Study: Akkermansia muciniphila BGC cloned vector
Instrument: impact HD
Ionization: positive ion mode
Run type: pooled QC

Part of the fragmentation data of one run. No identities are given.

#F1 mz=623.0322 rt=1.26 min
393.9708=174,413.9768=120,415.9714=122,455.9873=141,475.9936=184,477.9897=287,540.0064=859,541.0089=116,558.0164=290,623.0328=1000

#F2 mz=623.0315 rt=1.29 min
393.9709=168,413.9763=107,415.9715=123,455.9872=165,475.9937=183,477.9890=284,540.0057=872,541.0092=76,558.0169=272,623.0318=1000

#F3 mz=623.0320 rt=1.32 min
393.9712=151,413.9777=108,415.9720=110,455.9879=171,475.9929=168,477.9889=313,540.0054=854,541.0093=107,558.0158=283,623.0320=1000

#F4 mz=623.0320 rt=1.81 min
331.9546=103,393.9716=184,413.9770=113,415.9715=115,455.9859=151,475.9940=168,477.9885=329,540.0056=795,558.0169=276,623.0312=1000

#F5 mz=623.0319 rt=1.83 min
331.9535=107,393.9708=169,413.9775=110,455.9868=181,475.9937=174,477.9891=337,540.0065=851,541.0073=118,558.0150=263,623.0321=1000

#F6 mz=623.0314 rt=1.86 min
393.9713=168,413.9760=118,415.9725=106,455.9859=124,475.9931=197,477.9896=324,540.0051=754,541.0076=122,558.0168=277,623.0322=1000

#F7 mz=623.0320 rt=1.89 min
393.9712=174,413.9759=115,415.9723=96,455.9868=136,475.9921=200,477.9894=305,540.0056=791,541.0084=92,558.0161=290,623.0319=1000

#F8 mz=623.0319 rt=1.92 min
393.9714=172,413.9765=122,415.9724=100,455.9872=136,475.9945=149,477.9894=335,540.0054=828,541.0085=100,558.0167=266,623.0319=1000

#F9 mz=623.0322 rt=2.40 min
393.9703=138,413.9764=123,415.9727=101,455.9876=148,475.9936=168,477.9900=290,540.0054=762,541.0105=92,558.0169=221,623.0325=1000

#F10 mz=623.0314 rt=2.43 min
331.9538=108,393.9709=193,413.9757=117,415.9711=122,455.9879=158,475.9933=194,477.9896=340,540.0064=812,558.0175=237,623.0323=1000

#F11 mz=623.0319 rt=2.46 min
393.9720=172,413.9773=132,415.9731=97,455.9865=164,475.9932=161,477.9893=335,540.0063=792,541.0090=91,558.0173=263,623.0322=1000

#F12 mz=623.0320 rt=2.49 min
393.9712=177,413.9770=132,415.9718=106,455.9861=151,475.9933=180,477.9902=343,540.0053=842,541.0097=126,558.0174=287,623.0319=1000

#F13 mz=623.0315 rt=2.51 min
393.9704=169,413.9767=116,415.9715=98,455.9874=126,475.9921=152,477.9904=283,540.0057=782,541.0099=97,558.0165=260,623.0318=1000

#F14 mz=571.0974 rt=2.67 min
226.0265=42,279.0916=32,293.0140=146,295.1162=86,301.0734=1000,302.0761=161,303.0726=34

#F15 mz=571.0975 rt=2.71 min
156.0115=43,226.0257=31,293.0144=163,295.1160=161,301.0734=1000,302.0768=148,303.0732=40

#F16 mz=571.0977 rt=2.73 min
156.0106=45,271.0285=31,293.0155=178,295.1159=397,296.1161=50,297.1305=49,301.0735=1000,302.0762=141,303.0751=55

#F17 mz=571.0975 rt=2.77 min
156.0118=150,181.0870=74,293.0149=168,293.1394=62,295.1163=944,296.1183=155,301.0726=1000,302.0764=170,303.0759=62,309.1323=97

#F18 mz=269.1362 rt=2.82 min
65.0408=38,92.0508=562,108.0452=1000,109.0488=49,110.0615=184,116.0274=95,156.0116=652,157.0160=47,238.0874=33

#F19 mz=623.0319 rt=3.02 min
393.9691=185,413.9773=114,415.9719=109,455.9868=158,475.9941=183,477.9890=361,540.0059=861,541.0091=110,558.0168=276,623.0317=1000

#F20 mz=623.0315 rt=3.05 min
393.9709=169,413.9767=127,415.9727=132,455.9866=180,475.9927=158,477.9892=298,540.0054=819,541.0076=104,558.0168=271,623.0321=1000

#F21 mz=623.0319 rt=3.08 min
331.9533=101,393.9709=186,415.9711=113,455.9877=164,475.9949=183,477.9897=310,540.0058=794,541.0063=101,558.0162=289,623.0316=1000

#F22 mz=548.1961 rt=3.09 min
238.0858=601,239.0903=133,270.1125=1000,271.1175=206,272.1090=58,279.1168=63,307.0797=51,309.1302=52,393.1911=75,548.1962=202

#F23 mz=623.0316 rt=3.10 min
331.9543=99,393.9693=187,413.9770=127,415.9706=123,455.9873=162,475.9928=201,477.9891=355,540.0054=851,558.0157=282,623.0325=1000

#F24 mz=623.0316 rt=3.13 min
393.9710=153,413.9754=114,415.9731=124,455.9874=152,475.9942=168,477.9897=327,540.0057=783,541.0085=112,558.0163=270,623.0317=1000

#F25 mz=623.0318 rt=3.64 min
393.9695=149,413.9767=111,415.9713=121,455.9865=128,475.9950=146,477.9887=303,540.0055=814,541.0070=98,558.0170=262,623.0315=1000

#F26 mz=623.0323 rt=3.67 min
331.9526=88,393.9707=179,413.9761=97,415.9729=120,455.9857=155,475.9933=171,477.9890=338,540.0061=814,558.0168=258,623.0320=1000

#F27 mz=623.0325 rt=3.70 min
331.9538=95,393.9699=151,413.9770=121,455.9865=151,475.9937=201,477.9893=369,540.0065=892,541.0073=100,558.0153=257,623.0312=1000

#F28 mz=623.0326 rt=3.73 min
393.9707=183,413.9766=118,415.9717=104,455.9861=155,475.9934=158,477.9895=277,540.0062=814,541.0060=86,558.0162=230,623.0323=1000

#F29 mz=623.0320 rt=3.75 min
278.1905=120,393.9700=151,413.9773=106,415.9746=100,455.9881=125,475.9911=165,477.9890=313,540.0057=826,558.0172=228,623.0323=1000

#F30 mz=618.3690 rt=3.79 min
233.1332=170,278.1910=1000,279.1935=250,393.9713=154,413.9761=106,455.9879=122,475.9932=148,477.9921=293,540.0056=812,558.0156=266

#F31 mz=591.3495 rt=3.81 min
117.0714=30,233.1325=213,234.1352=42,278.1912=1000,279.1942=180

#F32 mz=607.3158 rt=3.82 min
233.1350=198,234.1387=35,278.1896=1000,279.1947=231

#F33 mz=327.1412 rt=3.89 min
198.0907=185,199.0910=38,226.0890=47,240.0695=58,258.0776=48,282.0769=1000,283.0807=169,284.0908=143,300.0866=864,301.0919=160

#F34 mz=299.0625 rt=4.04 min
73.0479=72,225.0421=59,265.0205=119,266.9994=201,281.0514=147,282.0509=69,283.0334=263,284.0327=180,285.0106=43,299.0626=1000

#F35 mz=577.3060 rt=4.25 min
91.0546=37,233.1327=192,234.1356=34,278.1909=1000,279.1947=235,322.1063=147

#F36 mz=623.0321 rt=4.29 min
322.1049=522,323.1085=117,393.9702=153,413.9767=116,455.9876=157,475.9933=158,477.9890=293,540.0058=762,558.0163=242,623.0324=1000

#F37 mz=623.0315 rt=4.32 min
322.1057=193,393.9723=112,413.9768=85,415.9728=110,455.9860=112,475.9929=164,477.9883=255,540.0058=670,558.0148=225,623.0316=1000

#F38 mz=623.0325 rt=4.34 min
322.1060=112,393.9699=153,413.9767=125,415.9717=114,455.9867=151,475.9933=145,477.9902=296,540.0059=730,558.0154=270,623.0319=1000

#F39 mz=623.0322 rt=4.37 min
393.9705=194,413.9767=135,415.9732=113,455.9865=157,475.9941=186,477.9896=341,540.0055=917,541.0081=93,558.0165=294,623.0323=1000

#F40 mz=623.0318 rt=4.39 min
393.9705=179,413.9771=117,415.9711=104,455.9867=129,475.9930=182,477.9890=286,540.0065=786,541.0081=100,558.0161=251,623.0316=1000

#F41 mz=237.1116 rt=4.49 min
180.5416=227,184.1127=370,189.5477=591,190.0472=425,198.5498=273,203.5603=439,212.1072=1000

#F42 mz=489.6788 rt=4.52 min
268.0972=97,314.0867=106,319.0979=59,328.1025=295,333.1142=262,334.1087=32,342.1184=1000,343.1215=113,489.6792=137

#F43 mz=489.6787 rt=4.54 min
268.0971=87,314.0869=107,319.0983=61,328.1029=307,329.1056=33,333.1141=254,334.1123=33,342.1183=1000,343.1215=115,489.6785=133

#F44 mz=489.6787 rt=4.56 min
268.0970=89,314.0870=110,319.0989=53,328.1021=282,333.1143=256,342.1181=1000,343.1207=116,489.6788=126

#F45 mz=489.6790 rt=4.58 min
268.0969=100,314.0873=112,319.1004=69,328.1029=329,333.1135=292,342.1186=1000,343.1211=112,489.6799=120

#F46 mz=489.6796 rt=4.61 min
268.0973=87,314.0875=124,319.0977=44,328.1022=293,329.1068=33,333.1134=234,334.1095=43,342.1187=1000,343.1215=117,489.6791=117

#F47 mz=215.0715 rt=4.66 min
56.9667=298,184.1106=387,189.5473=586,203.5636=676,212.1063=1000

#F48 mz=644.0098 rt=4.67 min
268.0980=303,286.1089=35,314.1415=167,315.1408=40,333.1114=45,336.1221=1000,337.1269=57,342.1169=162,489.6817=129,490.1783=54

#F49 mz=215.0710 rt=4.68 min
184.1137=381,189.5479=327,203.5644=335,212.1080=1000

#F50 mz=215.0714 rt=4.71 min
184.1095=1000,189.5470=840,203.5645=681,212.1055=460

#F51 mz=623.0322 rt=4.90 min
331.9560=99,393.9715=187,413.9757=101,415.9720=111,455.9880=161,475.9934=189,477.9903=325,540.0062=798,558.0159=281,623.0331=1000

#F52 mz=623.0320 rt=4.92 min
393.9701=163,413.9768=114,415.9702=100,455.9867=152,475.9938=162,477.9892=302,540.0054=818,541.0079=102,558.0169=250,623.0320=1000

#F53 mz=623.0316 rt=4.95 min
331.9537=103,393.9716=196,413.9786=106,455.9873=144,475.9953=156,477.9892=302,540.0063=821,541.0078=96,558.0172=263,623.0322=1000

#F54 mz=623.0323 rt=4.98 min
393.9707=200,413.9783=113,415.9737=133,455.9883=143,475.9931=168,477.9895=302,540.0054=819,541.0095=119,558.0176=256,623.0308=1000

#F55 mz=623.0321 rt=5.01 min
393.9706=172,413.9767=93,415.9738=86,455.9860=129,475.9931=175,477.9888=285,540.0063=779,541.0100=95,558.0172=257,623.0320=1000

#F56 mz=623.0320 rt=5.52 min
393.9705=184,413.9784=104,415.9715=100,455.9885=140,475.9933=162,477.9896=312,540.0057=764,541.0078=82,558.0161=250,623.0320=1000

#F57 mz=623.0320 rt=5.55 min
393.9718=156,413.9748=113,415.9737=103,455.9876=133,475.9930=189,477.9901=339,540.0063=778,541.0071=88,558.0165=251,623.0326=1000

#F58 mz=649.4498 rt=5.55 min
336.1248=41,649.4507=1000

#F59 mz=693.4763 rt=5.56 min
371.1666=52,521.4546=42,523.4730=46,549.4875=123,550.4949=110,551.4946=63,693.4776=1000

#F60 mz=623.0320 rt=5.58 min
331.9531=93,393.9706=171,413.9776=105,415.9730=109,455.9893=126,475.9945=182,477.9889=296,540.0052=785,558.0143=238,623.0319=1000

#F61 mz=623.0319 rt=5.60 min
393.9706=172,413.9772=115,415.9736=109,455.9865=155,475.9926=173,477.9884=315,540.0057=836,541.0087=105,558.0154=299,623.0321=1000

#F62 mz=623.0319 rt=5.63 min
393.9723=164,413.9776=119,415.9716=121,455.9880=170,475.9934=174,477.9903=302,540.0061=860,541.0065=95,558.0176=280,623.0319=1000

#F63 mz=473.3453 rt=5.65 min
473.3465=1000

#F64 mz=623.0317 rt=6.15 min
393.9706=184,413.9774=121,415.9739=97,455.9878=162,475.9940=166,477.9885=294,540.0058=755,541.0105=115,558.0157=263,623.0323=1000

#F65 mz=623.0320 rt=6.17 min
393.9707=175,413.9770=114,415.9727=104,455.9875=153,475.9914=157,477.9894=330,540.0059=788,541.0104=104,558.0172=244,623.0334=1000

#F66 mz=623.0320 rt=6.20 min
393.9713=165,413.9777=108,415.9719=91,455.9873=160,475.9926=174,477.9898=307,540.0065=842,541.0067=99,558.0172=256,623.0317=1000

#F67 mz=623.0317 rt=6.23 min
393.9711=137,413.9766=98,415.9725=112,455.9880=152,475.9938=150,477.9893=289,540.0057=908,541.0092=106,558.0147=293,623.0312=1000

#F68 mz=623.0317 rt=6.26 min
331.9549=97,393.9711=172,413.9776=99,455.9874=174,475.9923=188,477.9895=336,540.0060=789,541.0056=97,558.0172=253,623.0327=1000

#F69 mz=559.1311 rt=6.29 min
223.0616=51,225.0639=29,268.9939=27,287.0121=29,299.0588=44,301.0600=60,355.0681=30,357.0662=64,358.0650=28,559.1310=1000

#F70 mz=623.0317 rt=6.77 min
393.9707=169,413.9748=121,415.9723=112,455.9862=177,475.9933=189,477.9892=339,540.0063=842,541.0083=104,558.0162=271,623.0317=1000

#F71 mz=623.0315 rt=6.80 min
393.9703=171,413.9769=125,415.9719=112,455.9871=192,475.9935=174,477.9892=303,540.0057=849,541.0090=105,558.0176=298,623.0317=1000

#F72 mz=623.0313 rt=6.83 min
393.9724=164,413.9765=106,415.9713=116,455.9866=140,475.9940=174,477.9892=305,540.0055=807,541.0074=111,558.0169=256,623.0314=1000

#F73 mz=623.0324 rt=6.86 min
393.9702=137,413.9771=86,415.9729=110,455.9870=111,475.9938=135,477.9901=241,540.0062=725,541.0068=81,558.0154=234,623.0322=1000

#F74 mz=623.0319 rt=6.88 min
393.9715=168,413.9766=100,415.9706=110,455.9881=165,475.9939=175,477.9893=284,540.0059=765,541.0072=92,558.0167=257,623.0319=1000

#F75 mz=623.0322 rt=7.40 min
393.9707=167,413.9764=83,415.9715=103,455.9868=157,475.9944=193,477.9893=312,540.0059=793,541.0092=109,558.0154=288,623.0317=1000

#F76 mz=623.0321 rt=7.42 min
393.9702=165,413.9770=106,415.9718=106,455.9861=164,475.9923=177,477.9887=349,540.0060=858,541.0068=107,558.0161=293,623.0317=1000

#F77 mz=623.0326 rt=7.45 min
331.9544=103,393.9711=194,413.9775=146,415.9735=138,455.9870=172,475.9933=194,477.9908=331,540.0060=850,558.0154=264,623.0316=1000

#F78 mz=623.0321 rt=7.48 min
393.9716=166,413.9756=98,415.9734=98,455.9880=126,475.9932=169,477.9903=303,540.0060=792,541.0093=109,558.0164=291,623.0325=1000

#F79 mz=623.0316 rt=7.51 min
393.9717=177,413.9764=110,415.9709=106,455.9868=133,475.9935=203,477.9891=333,540.0063=891,541.0090=88,558.0176=267,623.0311=1000

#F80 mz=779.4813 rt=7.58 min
117.0932=115,175.1369=90,195.0034=118,198.9751=578,216.9850=130,233.1748=127,438.2878=102,473.9769=120,525.3440=87,779.4796=1000

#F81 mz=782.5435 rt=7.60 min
115.0742=100,117.0912=145,157.1237=115,175.1346=251,195.0032=473,198.9758=342,549.4844=201,779.4828=1000,780.4860=762,782.5383=309

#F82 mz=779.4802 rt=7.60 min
108.0875=155,195.0025=209,198.9745=585,233.1770=125,409.2662=164,467.3054=114,549.4948=205,554.3702=196,612.4191=125,779.4806=1000

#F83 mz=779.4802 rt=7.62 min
117.0912=173,195.0038=151,198.9744=605,409.2690=154,447.2916=119,467.3092=145,525.3557=111,549.4923=104,554.3758=125,779.4788=1000

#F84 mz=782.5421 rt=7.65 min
108.0862=113,117.0937=152,157.1204=120,175.1340=152,195.0057=203,195.1514=117,198.9737=290,779.4815=1000,780.4858=670,782.5406=512

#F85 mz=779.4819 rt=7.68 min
115.0755=126,198.9745=480,216.9848=115,409.2654=100,473.9830=111,493.6664=119,496.3309=120,525.3557=101,549.4848=113,779.4807=1000

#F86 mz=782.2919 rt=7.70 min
117.0933=126,175.1346=110,195.0027=344,198.9758=403,389.2556=89,583.3927=102,641.4272=96,779.4827=1000,780.4850=661,782.2909=425

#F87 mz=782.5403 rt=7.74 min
115.0749=123,117.0915=125,195.0035=284,198.9756=300,467.3090=93,525.3480=88,549.4933=97,779.4837=1000,780.4832=527,782.5378=470

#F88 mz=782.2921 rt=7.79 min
157.1030=108,175.1345=148,195.0040=343,198.9761=254,233.1763=111,438.2917=115,513.0139=135,779.4823=1000,780.4846=975,782.2899=583

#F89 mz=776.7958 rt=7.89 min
117.0925=816,198.9756=1000,233.1751=519,380.2441=506,409.2690=623,435.2895=404,438.2878=402,454.9716=479,467.3099=416,496.3312=404

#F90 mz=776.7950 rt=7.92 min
117.0919=322,198.9740=1000,380.2444=625,409.2664=303,409.7726=396,415.9419=484,435.2893=336,438.2899=332,473.9799=524,525.8528=299

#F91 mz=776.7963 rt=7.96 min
198.9736=1000,215.1479=386,233.1737=365,409.2641=437,415.9395=503,447.2892=439,454.9673=349,493.6651=392,583.3942=392,612.4134=411

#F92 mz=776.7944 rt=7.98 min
117.0894=407,175.1338=383,198.9742=1000,409.2705=396,435.2901=443,438.2885=432,467.3128=387,474.3085=415,493.3291=506,612.4208=365

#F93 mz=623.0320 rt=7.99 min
351.9603=107,393.9721=206,413.9771=140,455.9854=155,475.9948=167,477.9884=386,540.0060=996,541.0082=101,558.0173=317,623.0308=1000

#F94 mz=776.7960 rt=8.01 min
186.1252=487,198.9754=1000,215.1471=366,233.1788=286,473.9792=528,474.3148=359,496.3295=532,554.3692=361,612.4150=327,670.9576=394

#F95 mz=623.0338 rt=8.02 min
331.9545=92,393.9681=168,413.9779=124,415.9739=98,455.9851=123,475.9933=181,477.9894=350,540.0054=908,558.0140=248,623.0336=1000

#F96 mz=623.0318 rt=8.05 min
331.9563=130,393.9720=239,415.9717=128,455.9883=230,475.9911=175,477.9881=424,540.0074=970,541.0106=149,558.0163=417,623.0297=1000

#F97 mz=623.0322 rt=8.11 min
351.9586=84,393.9716=136,413.9764=158,455.9892=123,475.9915=168,477.9898=230,540.0063=816,541.0084=81,558.0180=274,623.0312=1000

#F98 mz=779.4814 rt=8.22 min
198.9740=579,409.2669=156,438.2903=104,454.9705=115,474.3165=129,493.3284=190,496.3302=134,554.3738=125,612.4136=101,779.4836=1000

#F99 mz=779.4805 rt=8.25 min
198.9752=369,415.9424=131,435.2860=137,454.9710=115,473.9842=121,496.3268=152,583.3975=160,612.4214=134,641.4355=124,779.4809=1000

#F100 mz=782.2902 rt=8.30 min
194.9999=57,198.9748=179,377.2462=60,512.6747=56,525.3492=58,641.9427=61,670.4571=55,779.4792=484,780.4866=285,782.2901=1000

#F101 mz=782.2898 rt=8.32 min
195.0044=112,198.9755=146,467.3117=83,493.3285=64,512.6732=69,525.3517=68,583.3938=67,779.4783=487,780.4806=249,782.2896=1000

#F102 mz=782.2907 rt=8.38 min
186.1248=75,195.0035=116,198.9765=129,438.2901=84,496.3293=77,583.3943=81,612.4148=69,779.4829=446,780.4885=248,782.2913=1000

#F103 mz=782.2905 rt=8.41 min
186.1227=73,195.0044=95,198.9740=162,474.6569=60,496.3338=66,525.3561=65,554.3754=70,779.4785=467,780.4853=344,782.2917=1000

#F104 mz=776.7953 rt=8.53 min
198.9737=1000,409.2669=964,438.2931=785,467.3076=615,473.9776=436,493.3296=572,493.6541=605,496.3322=425,525.3461=496,532.3620=425

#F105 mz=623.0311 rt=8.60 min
331.9578=114,393.9710=150,413.9765=143,415.9669=121,455.9837=145,475.9915=108,477.9913=239,540.0071=876,558.0170=308,623.0308=1000

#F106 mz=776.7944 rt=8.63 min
117.0922=288,198.9745=1000,380.2486=465,435.2890=423,473.9846=389,474.3104=260,493.6657=279,496.3275=304,525.3503=362,670.4562=281

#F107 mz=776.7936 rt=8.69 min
186.1238=590,198.9757=1000,380.2464=602,435.2907=704,438.2914=527,473.9870=683,512.6833=733,513.0083=518,551.3683=482,612.4159=677

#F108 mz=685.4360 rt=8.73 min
683.4271=17,685.4377=1000

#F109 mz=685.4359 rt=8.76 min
685.4356=1000

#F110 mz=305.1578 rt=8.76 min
303.1406=126,305.1580=1000

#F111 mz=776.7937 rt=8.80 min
186.1257=723,198.9754=898,435.2861=705,438.2867=955,473.9791=1000,474.3135=600,493.3282=677,583.3875=604,641.4303=568,699.4794=628

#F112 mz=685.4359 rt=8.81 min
683.4436=17,685.4352=1000

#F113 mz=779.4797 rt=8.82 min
198.9750=571,380.2475=158,409.2679=172,438.2858=213,473.9777=218,493.6609=146,512.6779=201,513.0106=162,612.4122=140,779.4838=1000

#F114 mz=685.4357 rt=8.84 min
685.4352=1000

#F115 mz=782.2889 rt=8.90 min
195.0018=60,198.9745=77,467.3079=64,493.3242=63,496.3311=48,525.3479=58,641.4341=50,779.4819=222,780.4864=122,782.2888=1000

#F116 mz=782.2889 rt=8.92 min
195.0038=46,198.9760=53,409.2715=39,525.3516=42,641.4365=56,670.4521=46,728.4987=44,779.4792=291,780.4865=201,782.2911=1000

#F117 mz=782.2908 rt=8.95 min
195.0047=71,198.9769=156,416.2809=38,525.3486=50,554.3700=39,612.4180=41,670.4599=37,779.4827=323,780.4921=201,782.2897=1000

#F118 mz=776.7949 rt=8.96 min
198.9742=1000,409.2652=736,415.9397=868,435.2841=557,473.9876=695,496.3283=465,513.0107=560,525.3452=443,583.3932=683,612.4097=550
